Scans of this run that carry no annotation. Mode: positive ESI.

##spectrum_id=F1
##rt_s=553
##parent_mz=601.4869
601.484	100;
229.003	25;
179.001	18;
213.006	12;
194.996	12;
210.990	11;
197.012	9;
249.077	7;
268.087	6;
267.097	5;
250.080	5;
195.999	4;
180.992	4;
214.986	4;
178.969	4;
237.041	4;
371.120	4;
183.141	4
//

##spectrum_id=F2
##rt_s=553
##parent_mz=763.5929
601.483	100;
602.486	63;
760.553	41;
239.002	33;
512.297	27;
745.585	23;
339.090	23;
603.491	23;
511.301	23;
240.997	22;
433.296	22;
679.487	22;
224.986	21;
435.307	19;
281.104	18;
255.002	18;
213.004	18;
179.001	17
//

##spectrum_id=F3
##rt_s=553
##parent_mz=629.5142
629.513	100;
197.010	35;
179.004	21;
228.997	19;
164.986	17;
213.008	15;
194.998	14;
180.978	14;
627.465	12;
198.012	11;
284.081	11;
214.986	10;
236.021	10;
368.378	9;
265.195	9;
214.012	8;
371.369	8;
322.129	7
//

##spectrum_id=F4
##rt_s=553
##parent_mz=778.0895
693.991	100;
509.298	53;
736.041	52;
778.089	50;
239.004	45;
510.296	30;
561.975	30;
765.428	29;
147.121	28;
695.346	26;
254.994	23;
240.007	22;
493.261	21;
341.088	21;
757.568	20;
129.110	20;
236.992	20;
256.978	20
//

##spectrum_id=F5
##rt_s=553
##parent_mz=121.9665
121.966	100;
103.955	4
//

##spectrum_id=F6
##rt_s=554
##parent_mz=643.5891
643.584	100;
391.305	77;
153.002	28;
121.015	26;
621.493	19;
392.311	17;
171.014	16;
603.479	16;
601.488	15;
279.083	15;
213.024	14;
179.004	14;
602.497	13;
249.077	13;
295.296	13;
407.292	13;
137.010	12;
537.402	12
//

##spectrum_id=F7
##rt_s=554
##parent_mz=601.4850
601.487	100;
178.999	34;
283.084	15;
213.006	14;
164.984	12;
180.996	11;
194.999	9;
210.992	9;
214.986	8;
197.015	8;
228.998	8;
249.079	8;
195.020	6;
198.012	5;
216.000	5;
232.015	5;
268.088	5;
169.195	5
//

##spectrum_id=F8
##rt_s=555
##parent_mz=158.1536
158.151	100;
135.983	22;
149.143	4
//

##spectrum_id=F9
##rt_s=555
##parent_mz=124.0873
124.087	100;
105.955	10
//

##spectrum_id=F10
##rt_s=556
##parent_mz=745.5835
745.583	100;
239.005	44;
224.988	35;
509.298	32;
677.489	30;
240.983	25;
325.076	21;
240.001	20;
411.188	20;
309.081	18;
339.089	17;
255.005	17;
393.184	16;
254.962	16;
493.261	15;
270.991	14;
678.484	12;
579.374	11
//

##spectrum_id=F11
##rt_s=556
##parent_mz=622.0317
622.037	100;
619.601	19;
289.945	19;
540.000	18;
185.138	10;
618.604	10;
395.962	9;
290.936	9;
349.964	9;
351.954	9;
229.003	9;
398.982	8;
393.965	8;
190.973	8;
256.186	7;
558.003	7;
604.669	7;
228.882	7
//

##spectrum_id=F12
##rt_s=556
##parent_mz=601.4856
601.488	100;
210.988	16;
228.999	16;
267.092	12;
164.984	11;
179.000	11;
435.277	10;
213.007	10;
214.992	8;
194.992	7;
281.099	6;
230.975	5;
263.099	5;
231.026	5;
197.014	5;
198.010	5;
198.987	5;
351.184	4
//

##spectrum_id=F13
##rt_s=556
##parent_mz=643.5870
643.593	100;
391.309	44;
137.009	35;
121.012	20;
122.011	18;
407.290	18;
601.484	16;
183.011	16;
392.308	15;
267.115	12;
294.243	12;
266.077	12;
285.129	11;
138.012	11;
123.012	11;
641.480	11;
111.090	10;
85.101	9
//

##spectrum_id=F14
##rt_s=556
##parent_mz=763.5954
601.489	100;
239.002	37;
433.301	34;
602.501	30;
760.550	22;
256.992	21;
281.106	20;
746.584	18;
677.485	17;
745.587	15;
603.495	14;
179.002	13;
679.490	13;
678.486	13;
240.005	12;
241.012	12;
434.298	11;
194.996	11
//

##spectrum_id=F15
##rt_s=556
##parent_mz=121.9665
121.965	100;
103.959	27;
104.962	6;
104.032	2
//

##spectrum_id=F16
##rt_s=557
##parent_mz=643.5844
643.589	100;
601.492	34;
137.010	21;
392.310	21;
391.317	19;
123.014	15;
407.308	14;
414.330	12;
641.556	12;
435.270	11;
369.207	10;
544.357	10;
113.135	10;
141.074	9;
271.007	9;
111.114	8;
602.496	8;
599.949	8
//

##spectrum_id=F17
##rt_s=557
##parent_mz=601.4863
601.487	100;
229.002	25;
179.001	23;
197.011	19;
164.984	11;
198.992	9;
194.999	7;
213.003	7;
165.986	6;
281.109	5;
149.134	5;
210.988	5;
270.031	5;
283.083	5;
249.081	4;
320.119	4;
176.987	4;
212.191	4
//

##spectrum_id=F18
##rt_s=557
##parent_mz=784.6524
533.391	100;
784.664	52;
766.426	48;
179.004	37;
197.014	30;
196.976	30;
147.123	27;
782.464	26;
767.645	25;
281.104	25;
229.002	24;
534.384	22;
781.630	22;
695.328	22;
767.434	21;
765.427	20;
781.825	20;
194.991	18
//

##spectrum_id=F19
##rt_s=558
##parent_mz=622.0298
622.026	100;
618.605	12;
619.604	11;
415.924	8;
540.008	8;
413.981	8;
245.929	7;
222.020	7;
366.211	6;
165.941	6;
269.938	6;
534.369	6;
225.936	6;
433.973	6;
482.395	6;
229.915	5;
566.887	5;
575.714	5
//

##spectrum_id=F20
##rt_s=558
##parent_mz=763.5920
601.478	100;
602.487	93;
760.547	69;
433.296	66;
254.998	63;
240.004	62;
425.197	43;
746.563	39;
509.290	38;
510.294	38;
743.528	36;
434.296	35;
340.094	33;
224.990	32;
761.554	32;
228.998	31;
603.491	30;
759.564	30
//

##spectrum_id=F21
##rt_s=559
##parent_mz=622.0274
622.029	100;
540.004	11;
619.603	11;
415.978	6;
477.985	6;
606.676	6;
246.920	6;
486.184	6;
619.566	6;
354.367	6;
455.995	6;
413.965	5;
180.001	5;
270.985	5;
373.961	5;
228.899	5;
226.909	5;
487.518	5
//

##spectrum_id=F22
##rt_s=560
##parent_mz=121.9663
121.967	100;
103.956	13;
103.995	2;
100.948	2
//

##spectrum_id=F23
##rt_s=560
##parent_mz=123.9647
123.963	100;
105.952	3
//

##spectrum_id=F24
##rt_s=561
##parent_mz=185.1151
185.115	100;
173.985	35;
163.989	21;
130.120	19
//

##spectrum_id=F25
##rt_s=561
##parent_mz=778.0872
693.993	100;
778.085	48;
736.051	29;
239.005	23;
775.536	20;
510.291	17;
765.438	16;
509.311	16;
695.347	14;
297.932	12;
270.992	11;
561.966	11;
238.966	11;
677.476	11;
323.075	10;
429.948	9;
766.756	9;
252.989	9
//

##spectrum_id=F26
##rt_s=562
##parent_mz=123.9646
123.964	100;
84.055	11;
105.962	8;
105.951	7
//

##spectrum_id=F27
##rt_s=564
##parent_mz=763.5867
601.492	100;
602.494	85;
239.005	78;
433.299	70;
241.004	44;
759.553	42;
746.586	41;
509.305	37;
677.485	37;
760.573	35;
479.374	33;
323.091	28;
510.289	27;
180.000	26;
255.002	25;
759.589	25;
179.002	24;
268.976	24
//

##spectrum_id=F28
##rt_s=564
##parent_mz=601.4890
601.492	100;
213.009	41;
228.998	38;
194.998	29;
197.012	20;
179.004	15;
283.087	15;
281.107	13;
180.982	12;
297.094	11;
210.984	10;
214.984	10;
249.081	10;
277.253	10;
419.272	10;
214.005	9;
199.006	8;
252.024	8
//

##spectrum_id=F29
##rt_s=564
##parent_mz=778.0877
693.986	100;
239.003	56;
736.038	31;
429.950	18;
778.093	18;
695.353	15;
765.432	14;
240.984	13;
675.479	13;
543.952	12;
264.267	12;
341.121	12;
695.023	12;
217.195	11;
758.724	11;
240.001	11;
341.112	11;
309.233	10
//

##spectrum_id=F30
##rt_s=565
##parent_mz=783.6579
533.391	100;
765.421	58;
783.656	57;
695.354	50;
179.000	43;
767.434	42;
766.428	42;
534.390	37;
781.634	28;
129.110	26;
263.102	25;
239.006	24;
247.012	24;
178.967	23;
195.003	22;
228.998	22;
698.545	21;
317.086	21
//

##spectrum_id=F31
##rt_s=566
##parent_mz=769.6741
769.673	100;
766.801	16;
122.102	15;
179.001	13;
767.818	13;
194.991	13;
241.998	11;
285.105	11;
510.289	10;
511.311	10;
426.273	9;
288.999	9;
393.172	8;
407.197	8;
208.129	8;
604.508	8;
228.996	8;
673.457	7
//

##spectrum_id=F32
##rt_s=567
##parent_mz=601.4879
601.489	100;
213.000	21;
281.106	15;
223.032	12;
194.995	11;
210.987	10;
165.984	10;
465.283	8;
229.001	7;
178.994	6;
253.014	6;
196.989	6;
599.496	6;
214.984	6;
583.448	5;
289.946	3
//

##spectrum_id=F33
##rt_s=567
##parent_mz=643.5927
643.598	100;
121.011	38;
601.488	34;
123.007	33;
641.668	33;
284.276	26;
220.019	26;
171.013	25;
392.285	25;
172.012	25;
137.009	23;
183.214	23;
139.006	21;
195.993	21;
602.480	19;
252.085	19;
621.483	19;
252.014	16
//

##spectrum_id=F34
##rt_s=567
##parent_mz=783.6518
783.651	100;
179.001	68;
229.000	63;
533.396	62;
781.631	46;
781.665	44;
765.423	35;
210.983	28;
281.113	27;
532.251	27;
196.976	23;
178.967	23;
214.987	22;
768.677	21;
121.007	21;
217.977	20;
341.108	20;
164.985	19
//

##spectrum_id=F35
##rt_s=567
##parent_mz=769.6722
769.676	100;
767.816	41;
178.999	39;
239.008	33;
603.488	26;
323.114	25;
479.293	23;
515.394	22;
141.124	22;
211.000	19;
213.003	19;
255.002	18;
324.095	18;
236.986	18;
509.323	17;
767.699	17;
428.444	17;
533.389	17
//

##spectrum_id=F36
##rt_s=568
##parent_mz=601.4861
601.485	100;
228.998	26;
123.117	14;
197.010	12;
247.009	12;
351.199	12;
230.008	11;
166.982	10;
452.283	9;
439.237	9;
599.621	8;
204.123	8;
183.998	7;
533.372	7;
179.009	7;
216.984	5;
198.012	4;
583.602	3
//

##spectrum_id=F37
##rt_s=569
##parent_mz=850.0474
807.996	100;
850.038	31;
591.496	28;
133.018	18;
809.035	18;
235.974	15;
847.761	14;
266.923	14;
153.003	13;
227.922	12;
591.444	11;
592.482	11;
279.236	11;
543.957	11;
792.726	11;
228.902	10;
239.004	10;
655.968	10
//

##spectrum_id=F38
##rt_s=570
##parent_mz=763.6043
601.484	100;
677.478	89;
761.549	66;
760.562	63;
254.998	59;
240.002	52;
509.300	50;
679.475	45;
433.293	43;
179.001	39;
747.592	35;
746.588	33;
257.012	31;
509.493	29;
238.957	28;
283.083	26;
339.091	25;
342.085	24
//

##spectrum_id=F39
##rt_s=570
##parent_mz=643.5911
643.583	100;
392.296	24;
121.013	22;
152.994	19;
430.321	19;
179.000	18;
439.211	18;
183.011	18;
163.038	17;
600.314	17;
171.009	16;
625.275	14;
98.985	13;
276.235	12;
602.516	10;
609.377	8;
519.929	7;
391.303	5
//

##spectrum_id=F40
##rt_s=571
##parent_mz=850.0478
807.996	100;
850.053	34;
808.068	24;
593.528	16;
675.980	13;
846.693	12;
349.000	11;
847.730	10;
318.914	9;
339.929	9;
339.254	9;
229.002	9;
447.124	9;
233.224	8;
694.023	8;
431.974	8;
571.428	8;
226.889	7
//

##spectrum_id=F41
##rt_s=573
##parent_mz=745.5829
745.585	100;
226.995	20;
239.007	20;
254.994	19;
663.475	18;
578.363	18;
240.003	17;
225.986	15;
661.467	15;
677.478	14;
240.984	14;
252.977	13;
309.088	12;
270.993	12;
341.116	11;
256.995	10;
327.090	10;
101.073	9
//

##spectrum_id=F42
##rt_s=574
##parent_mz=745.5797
239.004	100;
745.584	72;
224.988	72;
309.079	57;
254.998	57;
240.003	37;
495.285	30;
326.071	29;
256.972	26;
325.071	26;
425.191	25;
240.978	24;
341.092	24;
677.483	22;
509.291	22;
593.361	21;
409.221	21;
742.773	21
//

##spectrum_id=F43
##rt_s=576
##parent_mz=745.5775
745.582	100;
224.990	50;
225.990	47;
238.968	38;
239.014	38;
252.988	27;
677.477	24;
312.096	23;
327.093	23;
634.501	22;
493.283	21;
510.290	21;
342.073	21;
452.337	21;
236.997	19;
323.140	19;
309.084	18;
225.042	17
//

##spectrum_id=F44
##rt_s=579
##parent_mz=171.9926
171.992	100;
158.975	32;
148.977	23
//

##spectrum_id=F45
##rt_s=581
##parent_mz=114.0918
114.093	100;
113.072	21;
114.111	20;
114.445	5;
114.214	3;
114.386	2
//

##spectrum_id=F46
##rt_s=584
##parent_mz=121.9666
121.966	100;
103.955	21
//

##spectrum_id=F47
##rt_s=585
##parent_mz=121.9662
121.966	100;
103.955	14
//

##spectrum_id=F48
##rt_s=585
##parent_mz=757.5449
757.542	100;
509.286	73;
252.983	43;
239.006	37;
511.296	34;
677.467	30;
323.094	27;
741.518	24;
425.200	24;
341.100	22;
254.991	21;
423.178	21;
240.999	20;
339.093	16;
510.308	15;
355.085	14;
256.000	14;
343.107	14
//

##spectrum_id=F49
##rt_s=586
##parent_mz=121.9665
121.967	100;
103.956	5
//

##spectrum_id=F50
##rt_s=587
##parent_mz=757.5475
757.550	100;
509.294	73;
239.003	45;
254.999	33;
425.203	22;
240.007	22;
256.001	17;
123.116	16;
236.987	15;
677.474	14;
252.985	13;
240.997	13;
353.063	12;
491.290	12;
755.791	12;
339.093	11;
341.107	11;
628.609	10
//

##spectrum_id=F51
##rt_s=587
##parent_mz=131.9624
121.966	100;
131.961	13
//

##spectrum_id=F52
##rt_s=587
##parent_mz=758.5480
758.554	100;
239.003	87;
509.294	83;
510.297	79;
423.189	65;
323.098	59;
240.002	58;
324.097	57;
270.993	52;
339.088	52;
425.195	44;
238.966	41;
424.178	35;
325.078	35;
362.135	33;
511.339	33;
426.206	32;
256.976	32
//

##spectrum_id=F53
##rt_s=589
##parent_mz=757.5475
757.542	100;
239.000	50;
509.290	37;
339.097	19;
254.995	16;
341.109	15;
238.969	15;
491.281	14;
241.002	14;
677.485	14;
493.299	14;
425.198	13;
240.968	10;
426.201	8;
425.157	8;
510.296	8;
236.964	8;
256.967	8
//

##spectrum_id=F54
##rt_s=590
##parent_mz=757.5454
757.547	100;
239.007	76;
509.296	55;
510.291	39;
323.104	38;
339.091	29;
254.998	26;
678.482	26;
324.097	19;
241.004	18;
425.200	17;
270.999	17;
341.101	16;
341.071	14;
252.978	13;
491.285	13;
423.191	12;
342.104	11
//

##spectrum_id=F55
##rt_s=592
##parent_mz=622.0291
622.023	100;
291.015	25;
566.555	21;
345.971	16;
619.633	15;
511.881	12;
581.474	12;
620.329	12;
620.513	11;
332.935	8;
619.598	6;
327.326	5
//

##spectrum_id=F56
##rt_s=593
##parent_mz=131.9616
121.966	100;
131.959	22;
103.957	14;
121.945	5
//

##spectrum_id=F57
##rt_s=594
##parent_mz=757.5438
757.548	100;
239.004	58;
509.296	35;
254.998	29;
240.007	18;
677.481	17;
423.187	16;
252.983	16;
425.203	15;
339.092	14;
323.094	13;
341.110	13;
510.301	13;
342.106	11;
241.007	11;
407.190	10;
511.296	8;
238.966	8
//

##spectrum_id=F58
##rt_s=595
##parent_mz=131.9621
121.966	100;
131.963	26;
103.956	17
//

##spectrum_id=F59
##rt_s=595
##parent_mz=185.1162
185.115	100;
162.993	27;
140.997	16;
163.987	11
//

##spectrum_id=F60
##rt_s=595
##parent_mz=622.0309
622.032	100;
508.537	38;
619.597	26;
311.300	23;
453.459	22;
323.100	20;
618.602	20;
535.388	20;
229.914	20;
477.992	17;
393.965	16;
433.991	16;
583.494	16;
509.576	15;
331.957	15;
603.561	14;
619.516	13;
475.998	13
//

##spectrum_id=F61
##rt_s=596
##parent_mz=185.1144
185.117	100;
162.995	11;
103.092	5;
144.968	4
//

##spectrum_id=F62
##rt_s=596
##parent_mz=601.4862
601.485	100;
213.010	33;
197.013	26;
229.004	24;
283.082	15;
317.096	13;
179.003	12;
599.145	9;
349.208	8;
180.983	8;
227.018	8;
194.980	8;
230.005	8;
214.985	8;
220.028	8;
195.003	7;
267.123	7;
598.519	7
//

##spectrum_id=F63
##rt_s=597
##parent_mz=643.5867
643.588	100;
391.300	41;
153.004	27;
121.014	25;
171.015	23;
625.580	21;
123.119	14;
601.481	14;
601.444	13;
407.296	13;
210.990	13;
373.294	12;
162.847	12;
240.034	11;
248.045	10;
599.949	9;
87.057	9;
174.012	9
//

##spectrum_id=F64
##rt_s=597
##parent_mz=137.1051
136.087	100;
137.106	64;
136.113	54;
137.583	8;
137.476	6
//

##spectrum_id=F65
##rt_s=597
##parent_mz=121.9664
121.967	100;
103.956	11;
100.956	2;
93.061	1;
90.926	1;
95.062	1;
82.939	1
//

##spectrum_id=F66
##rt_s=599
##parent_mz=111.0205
111.020	100;
100.013	36;
99.013	35;
87.005	28;
97.010	27;
90.008	19;
88.004	18;
106.012	14;
109.021	14;
96.010	11;
98.960	10;
77.998	9;
89.001	7;
99.949	7;
100.955	7;
107.013	5;
97.953	3;
78.998	3
//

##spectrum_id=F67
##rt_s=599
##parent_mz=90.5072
87.004	100;
88.006	83;
89.002	65;
79.997	36;
77.999	34;
79.002	17;
78.986	13;
82.998	13;
84.991	13;
78.102	6;
84.921	5
//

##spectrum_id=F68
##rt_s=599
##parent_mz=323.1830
258.897	100;
321.163	71;
235.065	49;
164.004	48;
299.845	48;
276.898	47;
277.902	46;
210.003	46;
261.041	46;
270.011	46;
271.986	45;
207.111	44;
198.893	44;
281.917	42;
275.852	41;
278.900	41;
257.907	41;
260.889	39
//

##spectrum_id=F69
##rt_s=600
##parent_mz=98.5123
87.004	100;
77.998	55;
96.009	24;
88.004	17;
97.009	16;
89.940	4;
74.940	4
//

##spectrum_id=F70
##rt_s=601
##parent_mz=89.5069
87.004	100;
77.999	13;
82.996	7
//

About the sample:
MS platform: maXis
Sample: run type: blank; method: C18 reverse phase, ESI positive, maXis
Study: Children Saliva
Repository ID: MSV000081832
